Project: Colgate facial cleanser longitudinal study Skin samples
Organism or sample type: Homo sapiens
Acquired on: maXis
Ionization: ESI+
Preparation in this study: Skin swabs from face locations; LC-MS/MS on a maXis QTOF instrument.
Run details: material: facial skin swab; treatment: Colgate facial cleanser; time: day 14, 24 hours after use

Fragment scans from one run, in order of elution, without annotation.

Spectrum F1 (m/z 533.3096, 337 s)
89.059:76 93.072:23 117.094:35 127.076:28 133.085:46 151.092:34 177.112:71 183.098:22 215.066:32 218.139:22 239.150:90 240.152:33 243.231:26 277.182:30 295.180:23 309.186:24 329.264:26 342.214:23 344.188:34 363.285:37 393.319:999 394.322:321 395.321:28 437.349:116 438.340:32 439.364:26 454.371:340 455.246:40 455.372:87 456.369:27 471.333:22 473.280:67 487.341:23 531.185:28 531.283:22 531.330:27

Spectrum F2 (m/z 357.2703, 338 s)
90.062:217 107.072:999 108.067:164 130.048:70 161.123:297 168.110:129 175.128:178 188.028:182 195.122:161 207.140:237 217.135:52 217.160:45 231.173:203 233.223:175 241.182:182 253.213:115 263.173:171 275.153:168 275.261:503 279.202:108 297.263:203 299.158:196 304.164:147 312.282:150 315.178:150 337.221:136 338.239:147 339.202:150 339.251:381

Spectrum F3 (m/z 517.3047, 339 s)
89.060:26 133.088:100 177.111:85 221.137:27 243.233:54 283.177:170 287.260:40 437.347:999 438.351:282 439.352:51 455.366:27

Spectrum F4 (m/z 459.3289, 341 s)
95.084:103 107.088:59 109.103:112 119.089:100 167.103:71 171.123:87 193.102:131 211.099:49 235.133:80 255.172:77 257.188:111 275.200:80 287.169:74 289.174:81 295.205:78 302.237:83 303.231:43 321.237:71 325.208:74 333.252:71 340.268:40 355.218:100 395.187:44 401.174:56 413.161:71 413.287:60 418.141:63 420.167:68 421.245:60 421.302:72 423.274:49 441.291:60 441.343:81 442.381:50 457.296:58 459.334:999

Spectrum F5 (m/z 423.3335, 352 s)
89.060:166 99.079:52 107.073:114 121.095:62 133.087:264 141.162:106 155.072:90 165.124:49 177.111:279 178.830:32 185.195:68 193.119:93 195.128:52 221.101:75 223.134:58 229.218:111 239.149:65 240.148:113 257.188:68 271.163:62 274.247:68 283.176:716 285.808:48 289.156:44 296.305:55 298.299:92 320.291:79 342.290:111 363.341:82 364.324:62 365.221:69 379.298:62 390.275:54 405.280:54 421.342:390 423.338:999

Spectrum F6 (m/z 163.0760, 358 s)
105.034:279 163.077:999

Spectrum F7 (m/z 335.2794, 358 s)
89.059:524 97.099:274 99.119:426 133.087:999 151.099:244 163.075:219 177.113:494 185.180:292 195.121:688 207.139:305 224.150:286 229.210:621 255.234:335 261.183:280 273.238:250 287.171:104 289.180:457 291.183:530 291.252:353 293.168:225 317.216:305 318.164:329

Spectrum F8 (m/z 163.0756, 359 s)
105.035:177 163.077:999

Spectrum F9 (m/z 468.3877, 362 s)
99.045:256 109.060:256 133.080:259 137.135:536 149.096:180 159.106:245 163.112:207 181.125:145 193.154:156 207.067:183 213.231:142 224.146:287 237.194:207 247.171:138 257.248:477 277.145:245 283.171:156 283.193:162 293.169:235 301.056:173 301.277:214 315.217:152 317.223:145 343.161:166 361.169:145 379.186:173 404.201:190 405.030:159 407.276:149 424.195:142 448.298:194 449.315:162 451.369:881 452.366:373 466.369:187 468.393:999

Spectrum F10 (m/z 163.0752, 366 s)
105.032:324 163.076:999

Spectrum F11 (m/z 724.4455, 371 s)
167.112:76 169.197:80 175.095:75 175.150:87 177.118:115 178.114:76 191.110:92 245.142:88 252.999:71 257.249:102 258.249:107 293.214:79 301.182:81 307.173:92 343.207:84 365.133:228 366.136:73 369.239:71 380.240:70 381.102:719 381.142:126 382.111:121 383.107:121 383.178:98 398.279:73 413.197:79 459.274:78 495.328:81 564.381:87 627.469:165 628.455:83 644.489:999 645.494:388 646.503:115 649.451:88 722.438:95

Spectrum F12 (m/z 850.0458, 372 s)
89.059:33 175.987:55 209.066:30 216.954:23 244.928:23 248.908:35 250.909:36 256.141:32 257.959:23 271.950:40 298.910:24 308.957:26 319.930:45 329.969:25 337.104:26 345.305:28 365.129:23 411.945:50 435.234:29 453.327:30 460.978:23 543.954:56 563.985:32 583.979:38 635.963:27 648.365:24 655.964:26 675.979:100 676.970:61 696.000:64 754.508:26 808.001:999 809.001:200 810.044:36 847.605:27 850.056:347

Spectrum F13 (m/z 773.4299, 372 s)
89.060:29 107.087:20 133.088:30 163.109:27 175.128:28 177.111:23 219.168:29 226.988:21 235.143:28 236.152:32 250.180:22 251.085:28 279.071:28 293.245:25 316.230:20 318.171:24 343.156:33 355.278:36 358.167:27 365.159:22 366.139:24 384.176:24 433.247:24 434.167:31 435.232:58 487.302:26 538.294:22 693.388:21 693.477:999 694.001:38 694.479:461 695.482:105 696.497:25 720.501:28 736.023:23 773.419:48

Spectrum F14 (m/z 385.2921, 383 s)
89.057:23 95.088:23 99.112:25 106.048:22 107.071:55 108.072:11 142.940:22 172.088:28 203.122:29 213.186:16 214.167:18 221.157:24 245.225:34 293.228:43 295.244:16 301.214:22 303.227:29 309.241:5 321.244:8 323.328:31 327.265:28 338.232:16 348.365:18 367.258:15 383.036:6 383.185:140 383.267:48 383.311:15 385.297:999

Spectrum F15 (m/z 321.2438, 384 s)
89.062:186 151.097:189 167.108:211 171.118:128 185.129:106 187.154:228 208.145:97 217.149:97 267.217:72 276.194:95 277.215:309 285.216:145 301.220:117 303.232:142 319.230:674 321.246:999

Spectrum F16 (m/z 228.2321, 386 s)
98.104:46 111.113:42 121.098:47 139.109:51 167.177:35 173.112:53 191.180:121 209.191:37 210.192:52 228.229:999

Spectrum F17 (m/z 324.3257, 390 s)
95.087:87 96.044:113 97.047:49 109.103:81 111.085:42 113.091:63 119.085:55 123.113:68 125.095:53 125.130:71 127.156:61 136.086:104 141.089:60 163.115:50 171.098:57 171.114:51 179.095:45 194.167:57 203.188:67 217.139:44 240.167:46 242.200:48 247.239:65 265.250:62 271.126:43 275.195:57 276.194:67 277.213:182 278.217:43 279.229:298 283.260:118 293.211:454 305.244:74 306.278:125 307.236:46 324.322:999

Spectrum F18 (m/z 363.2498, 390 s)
89.055:111 95.047:149 95.091:278 124.116:149 131.067:129 133.091:161 149.100:257 169.196:169 177.110:158 191.068:175 195.115:488 219.799:53 231.069:111 231.160:61 275.201:146 279.177:79 283.261:70 284.267:126 291.061:93 303.288:129 325.246:129 343.256:105 361.230:175 363.248:999

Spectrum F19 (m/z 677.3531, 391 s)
95.048:83 135.088:99 153.129:103 165.121:93 183.217:127 201.102:100 205.123:109 213.115:116 221.132:100 223.150:103 239.087:105 261.222:92 271.260:83 287.189:86 289.134:84 297.228:119 298.134:118 299.260:115 315.285:175 322.242:95 325.272:83 358.251:98 395.221:83 405.223:90 407.218:100 413.255:96 415.246:137 421.189:95 477.319:84 509.398:84 557.402:217 573.397:109 597.450:999 598.446:202 644.407:87 675.444:271

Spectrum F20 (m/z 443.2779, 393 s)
83.087:80 107.071:759 111.112:45 119.076:45 126.088:40 145.101:47 151.100:101 177.115:92 184.214:72 187.028:506 187.133:39 188.035:45 191.180:168 192.141:43 197.223:39 209.192:204 211.200:45 221.135:40 227.203:75 228.201:54 289.206:50 303.289:999 304.290:250 315.180:87 347.311:157 348.318:101 353.281:39 363.320:65 364.297:40 364.323:44 364.347:64 383.247:673 384.247:181 427.360:60 441.318:143 443.285:88

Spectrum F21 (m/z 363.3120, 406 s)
89.057:416 107.064:164 121.104:241 127.142:153 145.076:197 151.100:160 173.146:237 177.112:317 189.105:237 195.119:999 201.149:379 229.140:168 255.196:135 266.261:58 285.218:211 303.218:335 304.211:135 323.258:171 343.260:179 344.310:190

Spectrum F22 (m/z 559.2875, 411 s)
133.083:6 177.113:14 197.225:6 199.097:7 201.116:6 257.086:5 283.174:16 329.300:7 391.282:8 435.307:8 436.318:5 439.342:54 440.345:10 455.340:8 479.332:24 479.394:123 480.341:5 480.402:37 481.400:7 559.291:999

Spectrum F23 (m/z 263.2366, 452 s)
95.084:273 104.039:92 119.086:100 123.120:134 127.075:168 127.110:95 133.100:105 174.109:150 196.108:97 219.217:147 241.112:145 245.224:384 247.129:92 261.130:137 263.234:999

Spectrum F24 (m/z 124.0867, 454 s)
123.966:60 124.041:77 124.087:999 124.122:141

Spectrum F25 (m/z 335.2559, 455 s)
124.117:46 142.074:39 153.132:37 165.126:44 192.180:30 195.182:47 207.218:66 209.121:31 236.211:56 238.184:51 283.178:27 287.237:37 292.260:46 333.251:13 333.279:12 335.253:999

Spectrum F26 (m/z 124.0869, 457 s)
107.058:43 124.088:999

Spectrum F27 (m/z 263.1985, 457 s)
108.904:33 263.198:999

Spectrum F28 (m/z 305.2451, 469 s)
95.084:200 151.097:28 305.242:999

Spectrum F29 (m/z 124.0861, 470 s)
107.064:21 124.086:999

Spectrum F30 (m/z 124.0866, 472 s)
123.096:33 123.111:25 123.965:137 124.085:999
